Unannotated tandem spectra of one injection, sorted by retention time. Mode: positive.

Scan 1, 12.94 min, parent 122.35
mz = [80.76, 89.89, 101.89, 103.99, 104.94, 105.80, 108.96, 110.65, 119.13, 122.03]
intensity = [0.177, 0.019, 0.784, 0.038, 0.030, 0.010, 0.017, 1.000, 0.020, 0.081]

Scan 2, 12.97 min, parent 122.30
mz = [78.83, 80.74, 89.83, 93.91, 94.81, 101.81, 103.97, 104.89, 110.63, 119.28, 122.02]
intensity = [0.017, 0.238, 0.012, 0.011, 0.012, 0.815, 0.073, 0.035, 1.000, 0.017, 0.141]

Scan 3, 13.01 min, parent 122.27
mz = [78.85, 80.79, 89.95, 93.93, 101.84, 103.96, 104.85, 108.73, 110.01, 110.70, 111.62, 122.17]
intensity = [0.024, 0.337, 0.025, 0.015, 0.938, 0.085, 0.033, 0.012, 0.158, 1.000, 0.011, 0.111]

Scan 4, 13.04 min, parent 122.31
mz = [63.76, 78.88, 80.81, 89.98, 101.88, 103.97, 104.87, 105.99, 110.60, 119.13, 122.05]
intensity = [0.013, 0.019, 0.292, 0.021, 0.804, 0.063, 0.035, 0.011, 1.000, 0.041, 0.068]

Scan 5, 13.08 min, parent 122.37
mz = [80.77, 101.91, 103.86, 104.84, 109.42, 110.57, 122.18]
intensity = [0.115, 0.825, 0.036, 0.022, 0.046, 1.000, 0.058]

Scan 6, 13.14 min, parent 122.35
mz = [80.72, 101.94, 103.87, 104.91, 110.61, 122.06]
intensity = [0.123, 0.717, 0.042, 0.013, 1.000, 0.052]

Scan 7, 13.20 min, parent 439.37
mz = [295.19, 296.21, 307.15, 309.18, 331.21, 349.25, 350.29, 363.25, 367.24, 368.26, 379.28, 403.32, 421.37, 422.45]
intensity = [0.942, 0.142, 0.390, 0.046, 0.152, 0.844, 0.168, 1.000, 0.353, 0.117, 0.140, 0.059, 0.206, 0.061]

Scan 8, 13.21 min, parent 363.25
mz = [189.00, 199.24, 201.05, 207.10, 227.10, 243.07, 251.12, 279.13, 289.17, 295.25, 307.20, 335.27, 345.25, 363.24]
intensity = [1.000, 0.044, 0.063, 0.055, 0.054, 0.153, 0.047, 0.181, 0.098, 0.241, 0.105, 0.122, 0.210, 0.101]

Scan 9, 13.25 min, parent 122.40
mz = [78.93, 80.83, 101.90, 103.93, 104.98, 110.08, 110.77, 119.65, 122.16]
intensity = [0.013, 0.156, 1.000, 0.028, 0.023, 0.267, 0.969, 0.019, 0.087]

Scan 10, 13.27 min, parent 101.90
mz = [81.33, 90.36, 98.55, 99.25, 101.97]
intensity = [0.065, 1.000, 0.058, 0.505, 0.012]

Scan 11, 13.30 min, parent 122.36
mz = [78.89, 80.77, 101.84, 103.98, 104.91, 109.51, 110.66, 122.14]
intensity = [0.013, 0.119, 0.725, 0.039, 0.011, 0.035, 1.000, 0.079]

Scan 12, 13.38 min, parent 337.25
mz = [267.09, 271.16, 281.24, 283.16, 291.27, 293.28, 295.22, 308.17, 309.28, 319.22, 322.21, 337.12]
intensity = [0.121, 0.016, 0.072, 0.900, 0.029, 0.021, 1.000, 0.127, 0.477, 0.739, 0.192, 0.020]

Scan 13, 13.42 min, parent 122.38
mz = [78.86, 80.71, 89.98, 101.89, 104.05, 104.98, 110.15, 110.81, 119.43, 122.28]
intensity = [0.013, 0.178, 0.014, 1.000, 0.033, 0.043, 0.322, 0.937, 0.041, 0.096]

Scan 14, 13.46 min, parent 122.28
mz = [78.84, 80.79, 89.93, 93.92, 101.89, 103.84, 104.87, 109.18, 110.12, 110.78, 111.82, 119.19, 122.05]
intensity = [0.019, 0.409, 0.018, 0.010, 1.000, 0.099, 0.045, 0.037, 0.111, 0.879, 0.010, 0.016, 0.138]

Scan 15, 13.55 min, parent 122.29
mz = [78.92, 80.75, 88.89, 89.92, 93.94, 95.02, 101.83, 104.03, 105.06, 110.16, 110.78, 119.72, 122.20]
intensity = [0.022, 0.483, 0.014, 0.018, 0.015, 0.013, 1.000, 0.082, 0.046, 0.464, 0.909, 0.036, 0.135]

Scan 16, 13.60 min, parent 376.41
mz = [209.15, 210.10, 219.17, 275.29, 292.48, 293.28, 302.26, 358.38]
intensity = [0.201, 0.040, 0.027, 0.069, 0.117, 0.743, 1.000, 0.258]

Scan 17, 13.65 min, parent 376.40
mz = [209.12, 210.21, 218.27, 219.22, 275.26, 292.26, 293.28, 302.29, 358.43]
intensity = [0.209, 0.039, 0.015, 0.027, 0.063, 0.100, 0.833, 1.000, 0.260]

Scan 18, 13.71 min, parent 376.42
mz = [209.10, 210.19, 219.23, 275.23, 292.45, 293.30, 302.28, 358.44]
intensity = [0.215, 0.031, 0.032, 0.059, 0.124, 0.831, 1.000, 0.292]

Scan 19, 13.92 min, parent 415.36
mz = [116.95, 118.92, 126.95, 132.94, 144.91, 151.05, 217.19, 247.18, 251.30, 259.14, 277.17, 279.23, 295.24, 397.41]
intensity = [0.024, 1.000, 0.077, 0.177, 0.013, 0.020, 0.015, 0.080, 0.042, 0.043, 0.158, 0.096, 0.464, 0.168]

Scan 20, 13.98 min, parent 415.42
mz = [117.00, 119.02, 126.94, 132.95, 145.01, 151.10, 247.17, 251.10, 259.24, 277.17, 279.17, 295.18, 297.37, 397.40]
intensity = [0.021, 1.000, 0.068, 0.185, 0.029, 0.027, 0.067, 0.040, 0.038, 0.165, 0.100, 0.421, 0.014, 0.128]

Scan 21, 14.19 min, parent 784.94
mz = [439.72, 502.53, 504.58, 520.64, 522.61, 525.15, 549.10, 599.90, 601.87, 640.55, 725.46, 726.08, 739.06, 741.66]
intensity = [0.049, 0.071, 0.359, 0.071, 0.112, 0.048, 0.076, 1.000, 0.298, 0.047, 0.104, 0.058, 0.052, 0.067]

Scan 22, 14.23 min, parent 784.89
mz = [393.31, 418.34, 439.53, 440.53, 502.57, 504.50, 520.64, 522.74, 599.81, 601.79, 693.61, 742.03, 746.55, 763.32]
intensity = [0.058, 0.069, 0.102, 0.067, 0.093, 0.354, 0.176, 0.209, 1.000, 0.169, 0.057, 0.127, 0.148, 0.099]

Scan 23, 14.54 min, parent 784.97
mz = [334.33, 394.69, 439.50, 502.43, 504.52, 520.44, 522.59, 587.86, 599.79, 601.79, 707.07, 738.73, 766.75, 767.50]
intensity = [0.072, 0.156, 0.188, 0.389, 0.604, 0.321, 0.116, 0.088, 1.000, 0.123, 0.094, 0.140, 0.135, 0.081]

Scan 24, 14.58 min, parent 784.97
mz = [319.52, 492.43, 502.70, 504.72, 520.50, 522.66, 599.94, 601.75, 729.08, 741.84, 742.62, 748.48, 749.13, 766.85]
intensity = [0.110, 0.080, 0.335, 0.562, 0.465, 0.301, 1.000, 0.088, 0.104, 0.161, 0.196, 0.198, 0.121, 0.163]

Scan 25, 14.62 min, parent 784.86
mz = [439.58, 502.40, 504.71, 506.03, 520.61, 523.59, 577.87, 599.83, 601.85, 640.18, 649.23, 732.28, 738.24, 746.62]
intensity = [0.074, 0.531, 0.283, 0.145, 0.149, 0.079, 0.075, 1.000, 0.107, 0.071, 0.096, 0.099, 0.209, 0.080]

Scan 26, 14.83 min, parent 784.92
mz = [393.53, 394.64, 405.33, 486.78, 502.45, 504.65, 522.64, 599.81, 602.01, 649.41, 725.70, 738.99, 742.11, 776.82]
intensity = [0.140, 0.132, 0.108, 0.085, 0.170, 0.542, 0.356, 1.000, 0.099, 0.067, 0.068, 0.075, 0.252, 0.237]

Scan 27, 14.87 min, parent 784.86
mz = [458.67, 502.66, 504.58, 505.79, 520.69, 522.71, 599.87, 600.69, 688.06, 695.91, 716.90, 738.76, 741.96, 764.54]
intensity = [0.063, 0.487, 0.287, 0.074, 0.239, 0.046, 1.000, 0.053, 0.082, 0.108, 0.100, 0.104, 0.096, 0.064]

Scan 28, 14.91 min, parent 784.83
mz = [255.04, 439.62, 502.74, 504.70, 520.74, 522.26, 529.23, 585.54, 599.75, 712.52, 717.30, 730.63, 738.57, 771.74]
intensity = [0.075, 0.232, 0.185, 0.583, 0.108, 0.055, 0.081, 0.055, 1.000, 0.105, 0.079, 0.200, 0.066, 0.113]

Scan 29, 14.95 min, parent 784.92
mz = [393.63, 429.73, 439.64, 502.53, 504.60, 520.66, 599.83, 601.34, 602.11, 687.20, 691.67, 697.95, 738.73, 767.80]
intensity = [0.144, 0.084, 0.097, 0.305, 0.379, 0.120, 1.000, 0.087, 0.187, 0.077, 0.087, 0.135, 0.137, 0.081]

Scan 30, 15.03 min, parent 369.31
mz = [285.16, 297.13, 298.18, 309.18, 351.28, 352.28]
intensity = [0.031, 0.501, 0.055, 0.027, 1.000, 0.151]

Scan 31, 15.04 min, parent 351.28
mz = [281.22, 295.19, 297.14, 298.16, 305.29, 309.18, 310.19, 322.21, 323.25, 324.16, 333.23, 334.28, 336.21, 337.27]
intensity = [0.127, 0.082, 1.000, 0.109, 0.034, 0.784, 0.112, 0.095, 0.397, 0.044, 0.783, 0.120, 0.297, 0.039]

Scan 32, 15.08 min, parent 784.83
mz = [473.78, 502.64, 504.41, 520.57, 522.57, 575.66, 599.86, 601.50, 712.33, 712.98, 713.69, 728.27, 738.90, 766.84]
intensity = [0.120, 0.391, 0.897, 0.235, 0.293, 0.146, 0.940, 0.144, 1.000, 0.185, 0.151, 0.177, 0.145, 0.124]

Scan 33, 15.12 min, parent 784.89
mz = [421.51, 429.50, 502.64, 504.55, 520.67, 530.27, 599.90, 711.49, 712.60, 713.66, 714.58, 725.95, 738.41, 767.91]
intensity = [0.093, 0.058, 0.532, 0.182, 0.091, 0.069, 0.574, 0.123, 1.000, 0.130, 0.067, 0.057, 0.063, 0.083]

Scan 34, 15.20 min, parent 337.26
mz = [152.90, 183.06, 211.06, 212.22, 267.21, 281.28, 283.14, 295.12, 296.24, 309.20, 310.28, 319.20, 320.21, 322.27]
intensity = [0.694, 0.050, 0.298, 0.056, 0.070, 0.093, 0.361, 1.000, 0.160, 0.293, 0.063, 0.853, 0.168, 0.112]

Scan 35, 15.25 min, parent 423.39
mz = [295.11, 296.24, 323.30, 331.23, 337.22, 338.29, 349.25, 350.25, 351.24, 363.31, 364.27, 367.26, 377.30, 405.38]
intensity = [1.000, 0.176, 0.092, 0.154, 0.370, 0.076, 0.725, 0.154, 0.136, 0.247, 0.077, 0.192, 0.091, 0.298]

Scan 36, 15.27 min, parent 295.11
mz = [119.01, 120.92, 155.11, 165.03, 176.96, 183.03, 194.97, 211.15, 212.93, 239.19, 249.10, 267.18, 277.25, 295.26]
intensity = [0.196, 0.185, 0.087, 0.178, 1.000, 0.330, 0.265, 0.420, 0.102, 0.391, 0.167, 0.837, 0.242, 0.249]

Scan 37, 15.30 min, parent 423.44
mz = [295.15, 296.19, 323.26, 331.26, 337.24, 349.23, 350.24, 351.24, 363.27, 364.33, 367.26, 377.37, 405.34, 406.43]
intensity = [1.000, 0.145, 0.073, 0.133, 0.350, 0.681, 0.154, 0.128, 0.273, 0.069, 0.190, 0.082, 0.300, 0.092]

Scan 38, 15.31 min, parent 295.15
mz = [118.86, 120.88, 176.98, 178.00, 182.82, 195.03, 211.09, 221.14, 239.15, 249.08, 267.05, 277.15, 278.14, 295.20]
intensity = [0.206, 0.222, 1.000, 0.113, 0.236, 0.387, 0.463, 0.098, 0.319, 0.097, 0.401, 0.236, 0.165, 0.247]

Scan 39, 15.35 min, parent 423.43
mz = [295.17, 296.23, 323.21, 331.29, 337.27, 338.33, 349.24, 350.28, 351.34, 363.28, 367.31, 377.36, 405.33, 406.35]
intensity = [1.000, 0.166, 0.105, 0.166, 0.420, 0.064, 0.690, 0.153, 0.141, 0.308, 0.203, 0.110, 0.366, 0.099]

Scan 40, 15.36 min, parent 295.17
mz = [118.97, 120.99, 165.03, 176.99, 183.16, 194.97, 211.03, 212.99, 239.09, 249.12, 267.09, 268.17, 277.14, 295.18]
intensity = [0.220, 0.176, 0.140, 1.000, 0.300, 0.275, 0.610, 0.082, 0.487, 0.234, 0.586, 0.080, 0.269, 0.353]

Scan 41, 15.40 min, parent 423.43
mz = [295.12, 296.22, 323.23, 331.23, 337.23, 338.32, 349.26, 350.26, 351.27, 363.27, 367.26, 377.28, 405.36, 406.42]
intensity = [1.000, 0.173, 0.082, 0.162, 0.383, 0.082, 0.738, 0.167, 0.143, 0.268, 0.194, 0.099, 0.350, 0.080]

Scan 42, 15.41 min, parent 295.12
mz = [119.00, 120.99, 176.99, 183.04, 195.03, 211.01, 212.93, 221.21, 239.05, 240.18, 249.19, 267.16, 277.25, 295.19]
intensity = [0.262, 0.084, 1.000, 0.306, 0.358, 0.434, 0.080, 0.160, 0.282, 0.165, 0.073, 0.500, 0.319, 0.202]

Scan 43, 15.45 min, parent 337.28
mz = [135.00, 175.05, 201.09, 219.12, 245.22, 263.22, 281.24, 291.28, 309.25, 319.20, 320.27, 321.36, 322.21, 323.32]
intensity = [0.086, 0.106, 0.047, 0.057, 0.042, 0.090, 0.029, 0.076, 0.023, 1.000, 0.242, 0.029, 0.261, 0.068]

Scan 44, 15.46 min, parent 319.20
mz = [145.01, 197.02, 201.09, 202.12, 235.11, 245.18, 263.26, 264.18, 273.26, 276.19, 291.26, 301.20, 302.23, 319.21]
intensity = [0.125, 0.226, 1.000, 0.132, 0.145, 0.193, 0.303, 0.125, 0.214, 0.111, 0.376, 0.733, 0.145, 0.415]

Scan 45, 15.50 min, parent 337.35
mz = [134.91, 175.08, 200.97, 219.05, 245.09, 263.15, 281.20, 283.23, 291.17, 309.26, 319.17, 320.20, 322.18, 323.31]
intensity = [0.071, 0.089, 0.042, 0.051, 0.028, 0.092, 0.028, 0.028, 0.058, 0.037, 1.000, 0.239, 0.243, 0.053]

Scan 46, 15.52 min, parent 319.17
mz = [145.06, 173.03, 197.11, 201.07, 202.02, 245.19, 263.22, 264.16, 273.18, 275.21, 291.18, 301.17, 302.30, 319.23]
intensity = [0.123, 0.061, 0.117, 1.000, 0.091, 0.170, 0.310, 0.059, 0.161, 0.064, 0.423, 0.526, 0.118, 0.303]

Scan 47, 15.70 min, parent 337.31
mz = [267.09, 281.28, 283.11, 284.25, 291.24, 295.16, 296.17, 308.20, 309.25, 310.28, 319.21, 320.23, 322.18, 323.29]
intensity = [0.104, 0.064, 1.000, 0.170, 0.025, 0.576, 0.104, 0.092, 0.325, 0.062, 0.702, 0.139, 0.187, 0.036]

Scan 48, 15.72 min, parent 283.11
mz = [119.02, 120.88, 122.76, 164.95, 165.99, 171.12, 183.01, 209.16, 227.22, 237.04, 255.16, 256.25, 265.25, 283.16]
intensity = [0.120, 0.257, 0.072, 0.900, 0.089, 0.097, 0.101, 0.127, 0.237, 0.083, 1.000, 0.149, 0.252, 0.472]

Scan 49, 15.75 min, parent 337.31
mz = [267.17, 281.23, 283.22, 284.19, 291.19, 295.15, 296.21, 308.17, 309.16, 310.24, 319.19, 320.31, 322.17, 323.25]
intensity = [0.131, 0.062, 1.000, 0.154, 0.035, 0.628, 0.114, 0.104, 0.319, 0.060, 0.628, 0.107, 0.162, 0.034]

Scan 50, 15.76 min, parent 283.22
mz = [120.97, 165.01, 165.90, 171.09, 181.05, 187.03, 199.17, 227.16, 229.14, 255.19, 256.25, 265.09, 273.38, 283.17]
intensity = [0.128, 0.836, 0.107, 0.103, 0.124, 0.092, 0.158, 0.132, 0.124, 1.000, 0.259, 0.320, 0.103, 0.398]

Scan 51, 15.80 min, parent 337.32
mz = [267.08, 281.17, 283.11, 284.20, 291.23, 295.14, 296.23, 308.14, 309.19, 310.26, 319.21, 320.21, 322.20, 323.34]
intensity = [0.117, 0.057, 1.000, 0.164, 0.035, 0.524, 0.089, 0.079, 0.315, 0.067, 0.656, 0.146, 0.164, 0.043]

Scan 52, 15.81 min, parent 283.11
mz = [120.87, 136.97, 164.92, 165.86, 171.00, 199.20, 227.11, 228.16, 237.14, 255.16, 256.19, 264.24, 265.28, 283.19]
intensity = [0.139, 0.052, 1.000, 0.054, 0.063, 0.167, 0.161, 0.060, 0.080, 0.761, 0.212, 0.058, 0.271, 0.407]

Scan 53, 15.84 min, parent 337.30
mz = [267.18, 281.22, 283.09, 284.16, 291.24, 295.13, 296.19, 308.08, 309.20, 310.26, 319.19, 320.18, 322.22, 323.28]
intensity = [0.112, 0.080, 1.000, 0.162, 0.026, 0.545, 0.094, 0.089, 0.342, 0.053, 0.659, 0.138, 0.151, 0.031]

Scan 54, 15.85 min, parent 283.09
mz = [118.99, 120.87, 164.99, 181.21, 182.97, 185.05, 199.18, 209.24, 237.15, 255.14, 256.15, 265.18, 266.46, 283.19]
intensity = [0.068, 0.122, 1.000, 0.087, 0.114, 0.144, 0.218, 0.068, 0.163, 0.742, 0.168, 0.169, 0.095, 0.194]

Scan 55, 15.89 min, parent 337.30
mz = [267.11, 271.20, 281.12, 283.13, 284.22, 295.15, 296.12, 308.16, 309.17, 310.29, 319.20, 320.28, 322.21, 323.24]
intensity = [0.123, 0.022, 0.053, 1.000, 0.161, 0.521, 0.101, 0.083, 0.294, 0.055, 0.602, 0.134, 0.138, 0.028]

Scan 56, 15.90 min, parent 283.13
mz = [120.86, 143.31, 165.02, 171.02, 183.03, 188.11, 199.10, 227.17, 237.05, 255.12, 256.12, 265.06, 266.30, 283.20]
intensity = [0.131, 0.089, 0.780, 0.134, 0.087, 0.091, 0.110, 0.181, 0.162, 1.000, 0.179, 0.123, 0.088, 0.393]

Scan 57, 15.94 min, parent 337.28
mz = [267.17, 281.12, 283.11, 284.15, 291.24, 295.18, 296.26, 308.17, 309.17, 310.18, 319.20, 320.18, 322.18, 323.22]
intensity = [0.114, 0.061, 1.000, 0.144, 0.033, 0.517, 0.087, 0.081, 0.338, 0.050, 0.706, 0.118, 0.164, 0.027]

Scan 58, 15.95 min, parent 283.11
mz = [118.84, 120.92, 164.94, 181.17, 183.08, 198.94, 227.18, 229.08, 237.26, 255.09, 256.00, 265.20, 266.10, 283.21]
intensity = [0.084, 0.223, 0.959, 0.076, 0.083, 0.196, 0.215, 0.125, 0.232, 1.000, 0.097, 0.236, 0.073, 0.416]

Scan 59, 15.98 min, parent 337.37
mz = [267.10, 281.15, 283.10, 284.14, 291.14, 295.14, 296.23, 308.19, 309.18, 310.21, 319.18, 320.19, 322.22, 323.22]
intensity = [0.117, 0.071, 1.000, 0.179, 0.023, 0.554, 0.084, 0.083, 0.329, 0.049, 0.654, 0.153, 0.145, 0.027]

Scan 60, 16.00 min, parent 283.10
mz = [118.96, 120.92, 137.13, 165.03, 181.01, 198.93, 209.14, 227.09, 228.27, 229.41, 255.18, 256.22, 265.11, 283.14]
intensity = [0.108, 0.189, 0.072, 0.899, 0.099, 0.118, 0.103, 0.161, 0.090, 0.113, 1.000, 0.315, 0.269, 0.347]

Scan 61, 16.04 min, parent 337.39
mz = [267.12, 281.15, 283.11, 284.24, 291.20, 295.19, 296.18, 308.31, 309.18, 310.17, 319.20, 320.27, 322.25, 323.26]
intensity = [0.121, 0.066, 1.000, 0.163, 0.033, 0.548, 0.095, 0.112, 0.314, 0.063, 0.680, 0.146, 0.145, 0.033]

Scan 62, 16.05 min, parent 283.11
mz = [121.05, 161.09, 164.93, 166.07, 171.16, 181.16, 198.65, 227.24, 228.16, 229.15, 255.17, 256.27, 265.09, 283.20]
intensity = [0.177, 0.080, 0.833, 0.121, 0.131, 0.135, 0.137, 0.322, 0.080, 0.077, 1.000, 0.136, 0.303, 0.423]

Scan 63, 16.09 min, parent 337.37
mz = [267.13, 281.25, 283.09, 284.14, 291.21, 295.18, 296.16, 308.16, 309.21, 310.17, 319.20, 320.26, 322.28, 323.26]
intensity = [0.122, 0.061, 1.000, 0.174, 0.030, 0.551, 0.098, 0.083, 0.342, 0.061, 0.669, 0.158, 0.150, 0.033]

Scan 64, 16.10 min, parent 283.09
mz = [120.88, 122.83, 143.02, 164.99, 166.04, 183.04, 194.48, 199.12, 227.13, 237.03, 255.15, 256.07, 265.26, 283.18]
intensity = [0.098, 0.072, 0.060, 1.000, 0.077, 0.149, 0.061, 0.252, 0.198, 0.108, 0.792, 0.100, 0.147, 0.327]

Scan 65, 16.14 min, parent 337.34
mz = [267.20, 281.23, 283.12, 284.21, 291.24, 295.18, 296.25, 308.18, 309.17, 310.24, 319.22, 320.21, 322.19, 323.27]
intensity = [0.105, 0.053, 1.000, 0.153, 0.032, 0.547, 0.105, 0.091, 0.313, 0.052, 0.592, 0.137, 0.128, 0.029]

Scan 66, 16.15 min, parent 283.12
mz = [121.01, 143.13, 164.98, 171.10, 181.08, 183.08, 198.88, 213.08, 227.16, 228.17, 237.13, 255.08, 256.29, 283.24]
intensity = [0.189, 0.132, 0.864, 0.148, 0.118, 0.116, 0.150, 0.091, 0.256, 0.156, 0.089, 1.000, 0.213, 0.510]

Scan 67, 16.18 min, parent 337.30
mz = [267.18, 281.13, 283.12, 284.12, 291.22, 295.19, 296.28, 308.15, 309.23, 310.29, 319.20, 320.28, 322.17, 323.16]
intensity = [0.095, 0.069, 1.000, 0.172, 0.036, 0.525, 0.110, 0.088, 0.321, 0.061, 0.699, 0.140, 0.146, 0.026]

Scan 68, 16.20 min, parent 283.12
mz = [119.07, 120.91, 146.98, 164.98, 168.90, 199.03, 209.11, 212.76, 227.22, 228.80, 255.11, 256.06, 265.16, 283.16]
intensity = [0.084, 0.330, 0.078, 1.000, 0.108, 0.104, 0.076, 0.099, 0.249, 0.093, 0.821, 0.240, 0.281, 0.448]

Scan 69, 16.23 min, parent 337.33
mz = [267.18, 281.20, 283.09, 284.22, 291.26, 295.18, 296.26, 308.27, 309.21, 310.24, 319.21, 320.27, 322.20, 323.26]
intensity = [0.093, 0.048, 1.000, 0.157, 0.032, 0.565, 0.091, 0.101, 0.289, 0.050, 0.637, 0.123, 0.146, 0.034]

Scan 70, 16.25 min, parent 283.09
mz = [119.02, 120.84, 136.89, 142.96, 164.95, 171.12, 183.07, 227.14, 229.21, 237.07, 255.16, 256.20, 265.16, 283.14]
intensity = [0.038, 0.137, 0.063, 0.042, 1.000, 0.077, 0.078, 0.145, 0.151, 0.079, 0.975, 0.244, 0.123, 0.293]

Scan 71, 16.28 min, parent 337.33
mz = [267.22, 281.22, 283.11, 284.16, 291.27, 295.16, 296.18, 308.16, 309.20, 310.28, 319.20, 320.28, 322.24, 323.21]
intensity = [0.104, 0.055, 1.000, 0.182, 0.040, 0.600, 0.093, 0.088, 0.338, 0.073, 0.688, 0.139, 0.157, 0.028]

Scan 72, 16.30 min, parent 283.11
mz = [120.96, 165.02, 171.06, 181.12, 183.02, 199.06, 200.10, 213.15, 227.08, 237.25, 255.14, 256.07, 265.26, 283.23]
intensity = [0.102, 0.912, 0.085, 0.083, 0.078, 0.093, 0.073, 0.072, 0.138, 0.094, 1.000, 0.172, 0.089, 0.362]

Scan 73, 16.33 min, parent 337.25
mz = [267.11, 281.21, 283.11, 284.17, 291.17, 295.19, 296.16, 308.19, 309.17, 310.16, 319.24, 320.27, 322.21, 323.26]
intensity = [0.114, 0.064, 1.000, 0.178, 0.031, 0.547, 0.113, 0.101, 0.325, 0.065, 0.660, 0.144, 0.157, 0.030]

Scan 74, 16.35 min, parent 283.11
mz = [120.95, 164.97, 171.10, 181.07, 199.12, 209.11, 227.04, 229.10, 237.08, 255.07, 256.10, 265.11, 266.97, 283.17]
intensity = [0.234, 1.000, 0.097, 0.147, 0.148, 0.061, 0.130, 0.084, 0.129, 0.918, 0.165, 0.200, 0.070, 0.591]

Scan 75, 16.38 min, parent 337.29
mz = [267.21, 271.17, 281.17, 283.09, 284.11, 291.21, 295.16, 296.22, 308.18, 309.21, 310.14, 319.21, 320.29, 322.19]
intensity = [0.102, 0.027, 0.055, 1.000, 0.166, 0.032, 0.592, 0.096, 0.090, 0.292, 0.052, 0.691, 0.125, 0.146]

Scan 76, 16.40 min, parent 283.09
mz = [120.84, 164.99, 170.96, 180.97, 182.94, 199.17, 227.13, 229.04, 236.98, 255.20, 256.24, 265.15, 266.13, 283.20]
intensity = [0.201, 0.938, 0.162, 0.079, 0.105, 0.174, 0.243, 0.089, 0.115, 1.000, 0.128, 0.340, 0.132, 0.378]

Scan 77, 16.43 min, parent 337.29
mz = [267.21, 281.21, 283.14, 284.12, 291.27, 295.14, 296.21, 308.19, 309.28, 310.22, 319.19, 320.28, 322.16, 323.31]
intensity = [0.118, 0.073, 1.000, 0.165, 0.033, 0.559, 0.114, 0.098, 0.326, 0.062, 0.645, 0.151, 0.155, 0.030]

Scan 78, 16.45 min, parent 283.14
mz = [120.94, 136.99, 165.01, 171.13, 181.04, 199.11, 210.15, 227.08, 229.12, 237.02, 255.15, 256.02, 265.21, 283.08]
intensity = [0.181, 0.052, 1.000, 0.086, 0.054, 0.084, 0.056, 0.089, 0.078, 0.078, 0.890, 0.157, 0.102, 0.214]

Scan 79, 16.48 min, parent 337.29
mz = [267.12, 281.10, 283.13, 284.23, 291.23, 295.12, 296.13, 308.15, 309.18, 310.19, 319.19, 320.30, 322.25, 323.27]
intensity = [0.109, 0.060, 1.000, 0.162, 0.041, 0.557, 0.104, 0.088, 0.297, 0.071, 0.654, 0.145, 0.171, 0.028]

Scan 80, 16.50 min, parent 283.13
mz = [120.84, 164.96, 165.92, 171.16, 199.12, 209.10, 213.18, 227.19, 228.32, 229.07, 255.21, 256.16, 265.19, 283.22]
intensity = [0.131, 0.809, 0.084, 0.080, 0.093, 0.059, 0.110, 0.106, 0.095, 0.055, 1.000, 0.338, 0.153, 0.297]

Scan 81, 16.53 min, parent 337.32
mz = [267.20, 281.25, 283.12, 284.13, 291.22, 295.14, 296.24, 308.17, 309.26, 310.26, 319.18, 320.18, 322.29, 323.28]
intensity = [0.109, 0.083, 1.000, 0.180, 0.035, 0.646, 0.111, 0.080, 0.382, 0.077, 0.770, 0.170, 0.172, 0.027]

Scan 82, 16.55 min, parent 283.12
mz = [120.91, 132.93, 164.93, 181.01, 188.07, 199.06, 209.16, 212.99, 227.14, 240.01, 255.06, 256.26, 265.14, 283.23]
intensity = [0.240, 0.066, 1.000, 0.123, 0.068, 0.168, 0.086, 0.101, 0.267, 0.074, 0.716, 0.080, 0.104, 0.265]

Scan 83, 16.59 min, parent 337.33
mz = [267.19, 281.13, 283.10, 284.22, 291.25, 295.16, 296.12, 308.20, 309.20, 310.24, 319.21, 320.26, 322.19, 323.28]
intensity = [0.117, 0.060, 1.000, 0.177, 0.023, 0.558, 0.093, 0.100, 0.347, 0.061, 0.661, 0.146, 0.182, 0.033]

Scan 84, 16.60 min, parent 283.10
mz = [118.95, 120.91, 164.94, 165.94, 171.08, 183.07, 186.96, 199.00, 227.21, 237.11, 255.19, 256.05, 265.17, 283.20]
intensity = [0.077, 0.159, 0.931, 0.053, 0.084, 0.102, 0.056, 0.076, 0.100, 0.091, 1.000, 0.233, 0.269, 0.430]

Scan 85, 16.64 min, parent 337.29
mz = [267.17, 281.14, 283.08, 284.16, 291.17, 295.19, 296.25, 308.18, 309.21, 310.25, 319.21, 320.29, 322.13, 323.20]
intensity = [0.107, 0.055, 1.000, 0.167, 0.040, 0.571, 0.096, 0.091, 0.296, 0.055, 0.625, 0.142, 0.178, 0.036]

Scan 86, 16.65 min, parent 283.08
mz = [118.78, 120.96, 165.01, 181.14, 182.99, 199.10, 209.16, 227.13, 229.22, 237.26, 255.12, 256.20, 265.18, 283.17]
intensity = [0.086, 0.161, 1.000, 0.079, 0.085, 0.227, 0.063, 0.126, 0.089, 0.095, 0.924, 0.181, 0.265, 0.185]

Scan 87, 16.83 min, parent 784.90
mz = [388.57, 411.24, 439.59, 443.44, 502.60, 504.62, 520.44, 522.50, 563.97, 599.74, 620.07, 627.35, 728.76, 729.66]
intensity = [0.046, 0.084, 0.115, 0.045, 0.382, 0.552, 0.046, 0.090, 0.045, 1.000, 0.047, 0.050, 0.089, 0.085]

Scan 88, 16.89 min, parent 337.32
mz = [267.14, 281.24, 283.12, 284.22, 291.21, 295.15, 296.16, 308.17, 309.20, 310.27, 319.21, 320.20, 322.26, 323.32]
intensity = [0.144, 0.066, 1.000, 0.180, 0.033, 0.591, 0.120, 0.095, 0.364, 0.066, 0.714, 0.184, 0.191, 0.041]

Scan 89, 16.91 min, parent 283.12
mz = [118.97, 121.01, 122.95, 164.89, 165.91, 180.87, 199.07, 211.05, 227.14, 229.12, 255.18, 256.11, 265.17, 283.09]
intensity = [0.054, 0.147, 0.061, 0.979, 0.101, 0.151, 0.126, 0.062, 0.161, 0.080, 1.000, 0.074, 0.209, 0.214]

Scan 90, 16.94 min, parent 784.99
mz = [394.41, 439.82, 502.66, 504.45, 520.67, 522.68, 595.09, 599.76, 601.80, 653.56, 711.56, 713.40]
intensity = [0.039, 0.047, 0.230, 0.169, 0.097, 0.141, 0.077, 1.000, 0.097, 0.049, 0.035, 0.052]

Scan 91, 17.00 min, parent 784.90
mz = [349.20, 394.56, 440.49, 502.65, 504.56, 520.69, 522.54, 539.69, 599.84, 601.93, 747.78]
intensity = [0.038, 0.043, 0.130, 0.187, 0.319, 0.375, 0.049, 0.034, 1.000, 0.106, 0.065]

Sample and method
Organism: Maclura tricuspidata
Instrument: LCQ Fleet
Preparation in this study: LCQ Fleet ion trap LC-MS of isolated compounds.
Run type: standard
Method: LCQ Fleet
Dataset: Cudrania
MassIVE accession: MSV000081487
